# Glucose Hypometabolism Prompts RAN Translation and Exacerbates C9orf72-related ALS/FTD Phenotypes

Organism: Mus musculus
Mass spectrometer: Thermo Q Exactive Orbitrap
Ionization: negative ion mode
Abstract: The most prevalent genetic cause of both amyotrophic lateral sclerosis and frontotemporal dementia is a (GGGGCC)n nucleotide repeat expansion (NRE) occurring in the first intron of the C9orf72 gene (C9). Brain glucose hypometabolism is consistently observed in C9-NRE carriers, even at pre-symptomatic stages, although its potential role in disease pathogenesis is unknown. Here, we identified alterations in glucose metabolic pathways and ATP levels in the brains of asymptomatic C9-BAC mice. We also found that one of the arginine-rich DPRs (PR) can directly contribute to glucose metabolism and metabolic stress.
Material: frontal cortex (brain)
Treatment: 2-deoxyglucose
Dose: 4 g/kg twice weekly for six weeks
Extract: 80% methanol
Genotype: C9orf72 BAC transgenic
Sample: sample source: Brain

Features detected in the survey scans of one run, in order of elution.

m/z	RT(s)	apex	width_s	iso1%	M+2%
663.131	687	6.3e4	7	-	-
164.071	687	5.7e4	12	-	-
665.213	687	4.2e4	11	-	-
827.266	687	4.0e4	11	-	-
547.120	688	3.0e5	9	24	-
356.975	688	2.3e5	24	-	-
563.182	688	9.3e4	10	-	-
391.032	688	9.1e4	18	-	-
355.979	688	8.7e4	11	-	-
301.065	689	2.9e5	10	-	-
330.044	689	1.7e5	7	-	-
152.035	689	7.2e4	149	-	-
118.023	689	6.6e4	18	-	-
99.045	689	4.5e4	6	-	-
98.025	690	1.7e5	314	-	-
620.137	690	7.3e4	8	-	-
503.162	690	7.1e4	8	-	-
450.140	690	5.9e4	13	-	-
461.096	690	5.7e4	8	-	-
250.144	690	4.9e4	18	-	-
128.072	690	3.8e4	21	-	-
125.047	690	2.9e4	37	-	-
433.109	692	2.7e5	10	20	-
124.004	692	7.7e4	48	-	-
267.072	692	6.9e4	12	-	-
304.061	692	6.6e4	13	-	-
229.998	692	6.3e4	14	-	-
429.058	692	5.7e4	7	-	-
173.082	692	4.5e4	33	-	-
213.026	692	4.5e4	29	-	-
456.084	692	2.8e4	6	-	-
362.077	693	2.2e5	13	-	-
132.023	693	2.2e5	11	-	-
766.107	693	1.8e5	16	39	-
132.021	693	1.4e5	7	-	-
306.047	693	7.7e4	11	-	-
139.003	693	7.2e4	34	-	-
303.023	693	6.8e4	11	-	-
235.057	693	2.7e4	10	-	-
275.088	694	9.5e4	11	-	-
239.093	694	9.4e4	10	-	-
442.069	694	7.1e4	8	-	-
636.199	694	7.0e4	10	-	-
441.051	694	6.6e4	10	-	-
184.061	694	6.5e4	11	-	-
139.015	694	6.3e4	200	-	-
295.002	694	6.2e4	6	-	-
316.048	694	6.1e4	6	-	-
343.117	694	5.7e4	6	-	-
258.074	694	3.1e4	6	-	-
71.014	695	2.0e5	12	-	-
265.067	695	1.5e5	11	-	-
154.012	695	1.5e5	15	-	-
131.823	695	1.3e5	11	-	-
125.024	695	1.1e5	32	-	-
132.239	695	9.0e4	7	-	-
417.043	695	8.9e4	11	-	-
159.030	695	6.2e4	26	-	-
247.057	695	6.0e4	10	-	-
230.007	695	5.9e4	11	-	-
320.079	695	5.9e4	6	-	-
139.007	695	4.6e4	25	-	-
555.154	695	4.5e4	6	-	-
220.028	695	2.5e4	11	-	-
364.994	696	3.5e5	12	-	-
225.061	696	2.6e5	12	-	-
266.004	696	2.3e5	10	-	-
346.984	696	1.7e5	11	-	-
418.069	696	1.5e5	11	-	-
156.066	696	7.0e4	35	-	-
299.035	696	7.0e4	10	-	-
193.023	696	6.4e4	27	-	-
372.980	696	5.8e4	12	-	-
310.963	696	5.5e4	8	-	-
129.092	696	5.2e4	27	-	-
122.033	696	5.1e4	14	-	-
394.067	696	4.7e4	8	-	-
222.062	696	4.4e4	11	-	-
303.012	698	3.0e5	12	-	-
379.068	698	3.0e5	11	11	-
397.079	698	2.5e5	13	25	-
328.973	698	2.4e5	12	-	-
231.135	698	2.2e5	10	-	-
302.099	698	2.2e5	13	-	-
369.070	698	1.9e5	8	-	-
390.070	698	1.5e5	11	-	-
229.083	698	1.2e5	10	-	-
125.900	698	1.1e5	26	-	-
386.097	698	1.1e5	8	-	-
342.911	698	9.8e4	7	-	-
156.912	698	9.1e4	37	-	-
394.098	698	8.8e4	12	-	-
442.972	698	8.3e4	11	-	-
285.979	698	7.2e4	8	-	-
369.026	698	7.2e4	8	-	-
396.083	698	7.0e4	10	-	-
333.004	698	6.8e4	6	-	-
163.025	698	6.6e4	27	-	-
102.028	698	6.3e4	32	-	-
171.102	698	5.8e4	35	-	-
269.088	698	5.5e4	16	-	-
440.051	698	5.4e4	7	-	-
377.011	698	5.4e4	6	-	-
313.004	698	5.1e4	22	-	-
230.067	698	5.0e4	14	-	-
322.000	698	4.7e4	6	-	-
115.051	698	3.8e4	16	-	-
135.050	698	3.7e4	7	-	-
395.063	699	1.7e5	12	-	-
366.108	699	1.4e5	12	-	-
239.176	699	1.1e5	14	-	-
190.951	699	9.9e4	8	-	-
267.939	699	9.0e4	10	-	-
344.968	699	8.6e4	11	-	-
326.906	699	8.6e4	10	-	-
312.093	699	8.4e4	8	-	-
96.009	699	8.2e4	29	-	-
378.072	699	7.9e4	12	-	-
189.962	699	7.7e4	7	-	-
314.994	699	6.6e4	8	-	-
132.045	699	6.6e4	12	-	-
300.996	699	6.0e4	12	-	-
268.936	699	5.5e4	8	-	-
191.078	699	5.5e4	28	-	-
192.988	699	5.1e4	11	-	-
372.060	699	5.0e4	11	-	-
190.959	699	4.4e4	8	-	-
116.983	699	4.1e4	23	-	-
130.999	699	3.7e4	14	-	-
131.992	700	2.2e5	5	-	-
361.007	700	1.8e5	10	-	-
161.009	700	1.3e5	19	-	-
239.087	700	1.3e5	13	-	-
283.029	700	1.2e5	16	-	-
278.034	700	1.2e5	28	-	-
132.044	700	7.5e4	13	-	-
580.122	700	6.2e4	8	-	-
341.051	700	5.8e4	17	-	-
294.993	700	5.6e4	17	-	-
179.120	700	5.3e4	13	-	-
380.989	700	5.2e4	13	-	-
127.998	700	4.7e4	10	-	-
284.950	700	4.3e4	7	-	-
190.007	700	3.7e4	17	-	-
247.970	700	3.6e4	7	-	-
381.031	700	3.4e4	16	-	-
168.066	700	3.2e4	18	-	-
449.070	701	3.1e5	10	13	-
344.917	701	9.1e4	8	-	-
259.057	701	8.5e4	10	-	-
203.067	701	8.3e4	11	-	-
362.927	701	6.1e4	5	-	-
383.972	701	5.1e4	11	-	-
164.035	701	4.5e4	23	-	-
185.056	701	3.7e4	20	-	-
155.071	701	3.5e4	22	-	-
140.071	701	3.2e4	11	-	-
127.076	701	2.9e4	17	-	-
305.995	702	1.8e5	13	-	-
247.049	702	1.4e5	16	-	-
188.046	702	9.8e4	7	-	-
372.970	702	7.2e4	8	-	-
123.009	702	6.7e4	39	-	-
147.946	702	5.9e4	26	-	-
242.043	702	5.4e4	8	-	-
137.986	702	5.1e4	24	-	-
285.072	702	4.7e4	8	-	-
360.015	702	4.6e4	5	-	-
463.049	702	4.4e4	6	-	-
256.991	702	4.3e4	27	-	-
189.040	702	3.9e4	20	-	-
827.267	702	2.9e4	11	-	-
87.045	702	2.8e4	11	-	-
300.049	704	3.4e5	21	-	-
239.017	704	1.4e5	13	-	-
252.004	704	1.3e5	9	-	-
295.031	704	1.2e5	10	-	-
210.033	704	9.0e4	29	-	-
390.981	704	8.8e4	17	-	-
233.041	704	7.2e4	13	-	-
232.979	704	6.4e4	28	-	-
126.056	704	4.4e4	16	-	-
239.060	704	4.4e4	7	-	-
162.041	704	4.2e4	7	-	-
230.022	704	4.0e4	9	-	-
259.093	704	3.9e4	7	-	-
278.088	704	3.4e4	11	-	-
117.075	704	3.2e4	15	-	-
218.030	704	3.2e4	20	-	-
89.002	704	3.0e4	18	-	-
407.094	704	2.8e4	6	-	-
218.006	704	2.8e4	6	-	-
115.015	704	2.6e4	16	-	-
217.082	704	2.6e4	10	-	-
215.056	704	2.5e4	17	-	-
169.050	704	2.4e4	14	-	-
119.025	705	4.2e4	46	-	-
86.025	705	3.8e4	39	-	-
247.093	705	3.8e4	9	-	-
398.094	705	3.0e4	7	-	-
